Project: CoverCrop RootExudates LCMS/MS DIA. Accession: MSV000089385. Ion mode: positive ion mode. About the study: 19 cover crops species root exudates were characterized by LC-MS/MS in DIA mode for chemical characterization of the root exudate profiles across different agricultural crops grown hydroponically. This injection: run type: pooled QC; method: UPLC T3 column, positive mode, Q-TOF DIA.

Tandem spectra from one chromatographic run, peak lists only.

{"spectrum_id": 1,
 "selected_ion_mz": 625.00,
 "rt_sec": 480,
 "m_z": [84.960, 119.086, 149.024, 198.186, 201.048, 207.066, 229.048, 279.094, 362.284, 409.184, 411.199, 412.202, 437.194, 438.197, 453.169, 563.376, 601.131, 602.135],
 "int": [0.106, 0.123, 0.089, 0.064, 0.071, 0.122, 0.065, 0.071, 0.073, 0.143, 0.750, 0.133, 1.000, 0.238, 0.055, 0.100, 0.269, 0.071]}

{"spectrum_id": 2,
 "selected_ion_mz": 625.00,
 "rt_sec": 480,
 "m_z": [84.960, 119.086, 149.023, 198.185, 201.047, 207.065, 229.047, 279.093, 362.284, 409.184, 411.199, 412.203, 437.193, 438.197, 453.167, 563.376, 601.130, 602.135],
 "int": [0.096, 0.132, 0.064, 0.068, 0.072, 0.091, 0.041, 0.070, 0.062, 0.172, 0.645, 0.125, 1.000, 0.245, 0.056, 0.090, 0.198, 0.049]}

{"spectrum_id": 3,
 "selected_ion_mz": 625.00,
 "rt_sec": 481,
 "m_z": [84.960, 119.086, 149.024, 198.186, 201.046, 207.066, 279.094, 362.284, 409.183, 411.199, 412.202, 437.193, 438.197, 453.168, 563.377, 601.130, 602.135],
 "int": [0.102, 0.133, 0.056, 0.074, 0.069, 0.077, 0.077, 0.046, 0.202, 0.741, 0.140, 1.000, 0.247, 0.063, 0.084, 0.140, 0.042]}

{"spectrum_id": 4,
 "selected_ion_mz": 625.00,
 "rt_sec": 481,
 "m_z": [84.960, 119.086, 149.024, 198.185, 201.046, 205.123, 207.066, 265.143, 279.093, 335.220, 409.184, 411.199, 412.203, 437.194, 438.197, 453.169, 563.379, 601.132],
 "int": [0.114, 0.112, 0.046, 0.065, 0.072, 0.046, 0.071, 0.045, 0.084, 0.045, 0.237, 1.000, 0.187, 0.939, 0.227, 0.059, 0.073, 0.115]}

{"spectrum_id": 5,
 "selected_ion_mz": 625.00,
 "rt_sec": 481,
 "m_z": [84.960, 119.086, 198.185, 201.047, 265.144, 279.093, 409.183, 411.199, 412.202, 437.193, 438.197, 563.376, 601.132],
 "int": [0.102, 0.069, 0.043, 0.076, 0.045, 0.073, 0.191, 1.000, 0.190, 0.563, 0.135, 0.057, 0.060]}

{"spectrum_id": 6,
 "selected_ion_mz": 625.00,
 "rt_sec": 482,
 "m_z": [84.960, 119.086, 201.048, 205.123, 265.145, 279.094, 409.184, 411.199, 412.203, 437.194, 438.197],
 "int": [0.087, 0.041, 0.061, 0.044, 0.048, 0.060, 0.131, 1.000, 0.203, 0.284, 0.059]}

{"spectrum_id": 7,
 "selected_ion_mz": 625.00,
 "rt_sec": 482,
 "m_z": [84.960, 201.047, 205.122, 265.144, 279.094, 409.183, 411.199, 412.203, 437.194],
 "int": [0.077, 0.050, 0.045, 0.044, 0.055, 0.079, 1.000, 0.198, 0.126]}

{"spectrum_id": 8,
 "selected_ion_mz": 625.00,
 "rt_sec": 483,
 "m_z": [84.960, 100.076, 201.047, 205.123, 279.094, 300.290, 353.172, 411.199, 412.202, 437.194],
 "int": [0.087, 0.079, 0.069, 0.043, 0.066, 0.081, 0.200, 1.000, 0.192, 0.043]}

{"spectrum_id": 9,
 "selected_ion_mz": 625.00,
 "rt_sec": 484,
 "m_z": [84.960, 100.076, 201.047, 279.094, 300.289, 353.173, 354.176, 411.199, 412.203, 437.195],
 "int": [0.127, 0.146, 0.080, 0.091, 0.154, 0.449, 0.083, 1.000, 0.189, 0.057]}

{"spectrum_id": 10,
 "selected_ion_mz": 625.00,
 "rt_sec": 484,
 "m_z": [84.960, 100.076, 189.091, 201.047, 205.123, 265.144, 268.264, 279.094, 284.295, 300.290, 335.219, 353.172, 354.175, 399.200, 411.199, 412.203, 437.194],
 "int": [0.156, 0.226, 0.053, 0.111, 0.051, 0.042, 0.140, 0.120, 0.043, 0.275, 0.055, 0.765, 0.140, 0.054, 1.000, 0.189, 0.048]}

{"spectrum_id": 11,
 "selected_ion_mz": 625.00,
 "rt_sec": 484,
 "m_z": [84.960, 100.076, 189.091, 201.047, 205.123, 268.264, 269.267, 279.093, 300.290, 301.291, 333.202, 335.219, 353.172, 354.176, 399.200, 411.199, 412.203, 437.195],
 "int": [0.162, 0.208, 0.068, 0.111, 0.047, 0.340, 0.052, 0.121, 0.261, 0.041, 0.045, 0.045, 0.844, 0.158, 0.049, 1.000, 0.205, 0.044]}

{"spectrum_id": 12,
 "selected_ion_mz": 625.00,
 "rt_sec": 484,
 "m_z": [84.960, 100.076, 189.091, 201.047, 205.123, 268.264, 269.267, 279.094, 300.290, 353.172, 354.176, 411.199, 412.202, 473.302],
 "int": [0.126, 0.141, 0.046, 0.070, 0.043, 0.474, 0.076, 0.085, 0.180, 0.632, 0.116, 1.000, 0.181, 0.045]}

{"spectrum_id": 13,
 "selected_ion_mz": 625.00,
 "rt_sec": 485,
 "m_z": [84.960, 100.076, 201.046, 205.123, 265.144, 268.264, 269.268, 279.094, 300.290, 353.173, 354.176, 411.199, 412.203, 473.303],
 "int": [0.101, 0.078, 0.065, 0.050, 0.043, 0.517, 0.093, 0.074, 0.088, 0.368, 0.073, 1.000, 0.202, 0.048]}

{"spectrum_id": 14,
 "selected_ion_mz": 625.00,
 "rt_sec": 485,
 "m_z": [84.960, 100.076, 201.047, 205.122, 268.264, 269.267, 279.094, 300.290, 353.173, 411.199, 412.202, 473.302],
 "int": [0.081, 0.049, 0.057, 0.050, 0.461, 0.088, 0.063, 0.046, 0.202, 1.000, 0.191, 0.046]}

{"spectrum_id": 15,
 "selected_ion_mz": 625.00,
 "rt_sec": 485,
 "m_z": [84.960, 201.046, 205.123, 268.264, 269.267, 279.094, 353.173, 411.199, 412.202],
 "int": [0.070, 0.047, 0.047, 0.381, 0.068, 0.041, 0.108, 1.000, 0.197]}

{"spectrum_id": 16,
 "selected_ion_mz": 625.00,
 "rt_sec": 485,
 "m_z": [84.960, 201.047, 205.123, 268.264, 269.267, 279.094, 353.172, 411.199, 412.202],
 "int": [0.070, 0.047, 0.052, 0.294, 0.046, 0.044, 0.047, 1.000, 0.199]}

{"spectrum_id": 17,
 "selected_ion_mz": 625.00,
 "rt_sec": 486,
 "m_z": [84.960, 201.047, 205.122, 265.144, 268.264, 279.094, 411.199, 412.203],
 "int": [0.073, 0.057, 0.046, 0.040, 0.221, 0.057, 1.000, 0.195]}

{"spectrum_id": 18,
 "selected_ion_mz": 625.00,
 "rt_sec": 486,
 "m_z": [84.960, 201.047, 205.123, 268.263, 279.093, 341.158, 411.199, 412.202],
 "int": [0.088, 0.069, 0.041, 0.164, 0.069, 0.040, 1.000, 0.193]}

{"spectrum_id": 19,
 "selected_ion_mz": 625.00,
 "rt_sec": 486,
 "m_z": [84.960, 201.047, 268.264, 279.094, 335.220, 341.159, 411.199, 412.203],
 "int": [0.127, 0.089, 0.116, 0.091, 0.041, 0.041, 1.000, 0.194]}

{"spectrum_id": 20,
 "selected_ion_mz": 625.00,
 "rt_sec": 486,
 "m_z": [84.960, 98.962, 201.047, 242.284, 268.265, 279.094, 333.203, 335.220, 341.159, 409.184, 411.199, 412.202],
 "int": [0.154, 0.041, 0.122, 0.045, 0.077, 0.142, 0.045, 0.055, 0.043, 0.041, 1.000, 0.182]}

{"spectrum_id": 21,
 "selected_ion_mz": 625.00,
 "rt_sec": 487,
 "m_z": [84.960, 98.962, 100.076, 201.047, 242.284, 268.264, 279.094, 301.075, 333.202, 335.220, 387.158, 409.183, 411.199, 412.201],
 "int": [0.254, 0.049, 0.055, 0.168, 0.090, 0.052, 0.180, 0.056, 0.066, 0.068, 0.044, 0.066, 1.000, 0.194]}

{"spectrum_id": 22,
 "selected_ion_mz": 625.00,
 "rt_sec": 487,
 "m_z": [84.960, 91.055, 97.969, 98.961, 100.077, 124.087, 201.046, 242.284, 255.231, 279.095, 291.194, 301.077, 333.203, 335.220, 387.158, 409.184, 411.199, 412.202],
 "int": [0.357, 0.058, 0.057, 0.063, 0.096, 0.054, 0.298, 0.169, 0.078, 0.295, 0.063, 0.083, 0.099, 0.108, 0.069, 0.104, 1.000, 0.186]}

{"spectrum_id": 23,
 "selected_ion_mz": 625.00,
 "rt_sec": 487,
 "m_z": [84.960, 91.055, 97.969, 98.962, 100.077, 201.047, 242.284, 255.233, 265.108, 279.094, 291.193, 301.077, 333.203, 335.219, 387.160, 409.185, 411.199, 412.202],
 "int": [0.489, 0.082, 0.094, 0.103, 0.116, 0.319, 0.206, 0.308, 0.075, 0.348, 0.082, 0.111, 0.130, 0.185, 0.099, 0.157, 1.000, 0.155]}

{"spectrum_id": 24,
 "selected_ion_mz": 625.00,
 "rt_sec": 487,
 "m_z": [84.960, 98.961, 100.076, 124.087, 201.047, 242.284, 255.232, 265.108, 279.093, 291.195, 301.076, 333.204, 335.219, 374.327, 387.158, 409.184, 411.198, 412.202],
 "int": [0.729, 0.153, 0.202, 0.115, 0.550, 0.270, 0.835, 0.149, 0.526, 0.126, 0.179, 0.224, 0.234, 0.133, 0.116, 0.255, 1.000, 0.169]}

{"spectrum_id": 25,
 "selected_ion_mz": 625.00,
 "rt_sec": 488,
 "m_z": [84.960, 91.055, 98.962, 100.075, 201.047, 242.285, 255.233, 256.237, 265.108, 279.094, 291.194, 301.075, 333.204, 335.220, 374.328, 409.185, 411.199, 412.201],
 "int": [0.659, 0.134, 0.161, 0.146, 0.431, 0.196, 1.000, 0.151, 0.142, 0.429, 0.125, 0.146, 0.185, 0.196, 0.138, 0.211, 0.815, 0.126]}

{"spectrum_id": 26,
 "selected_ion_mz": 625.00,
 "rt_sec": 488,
 "m_z": [84.960, 98.962, 100.076, 201.047, 229.143, 242.284, 255.232, 256.236, 265.109, 279.094, 283.171, 301.076, 333.203, 335.220, 374.327, 409.185, 411.199, 412.205],
 "int": [0.634, 0.144, 0.141, 0.360, 0.089, 0.102, 1.000, 0.151, 0.154, 0.350, 0.094, 0.128, 0.178, 0.174, 0.156, 0.198, 0.849, 0.130]}

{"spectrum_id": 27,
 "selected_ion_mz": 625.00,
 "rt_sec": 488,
 "m_z": [84.960, 98.961, 100.075, 201.047, 255.232, 256.235, 258.279, 265.107, 279.094, 283.169, 301.075, 323.163, 333.204, 335.219, 401.171, 409.184, 411.199, 412.203],
 "int": [0.376, 0.084, 0.088, 0.235, 0.398, 0.061, 0.072, 0.080, 0.248, 0.061, 0.068, 0.070, 0.129, 0.101, 0.099, 0.109, 1.000, 0.187]}

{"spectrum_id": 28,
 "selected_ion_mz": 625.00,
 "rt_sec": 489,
 "m_z": [84.960, 98.962, 100.076, 201.047, 255.232, 258.280, 265.108, 279.094, 291.193, 301.077, 319.226, 323.162, 333.203, 335.218, 401.172, 409.185, 411.199, 412.202],
 "int": [0.283, 0.059, 0.067, 0.205, 0.186, 0.099, 0.057, 0.212, 0.051, 0.062, 0.053, 0.050, 0.076, 0.079, 0.072, 0.099, 1.000, 0.189]}

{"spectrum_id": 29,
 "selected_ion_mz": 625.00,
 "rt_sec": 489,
 "m_z": [84.960, 91.054, 98.961, 100.075, 124.087, 201.047, 205.123, 255.232, 258.280, 265.108, 279.094, 301.078, 333.205, 335.220, 401.174, 409.183, 411.199, 412.202],
 "int": [0.261, 0.045, 0.056, 0.043, 0.042, 0.179, 0.042, 0.078, 0.127, 0.048, 0.199, 0.061, 0.077, 0.079, 0.066, 0.068, 1.000, 0.197]}

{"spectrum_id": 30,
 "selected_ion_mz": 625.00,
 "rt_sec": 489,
 "m_z": [84.960, 91.055, 98.961, 100.076, 201.047, 205.123, 258.280, 265.143, 279.094, 291.192, 301.076, 333.204, 335.219, 401.172, 409.183, 411.199, 412.201],
 "int": [0.231, 0.042, 0.045, 0.053, 0.175, 0.041, 0.135, 0.045, 0.198, 0.040, 0.052, 0.072, 0.072, 0.041, 0.066, 1.000, 0.165]}
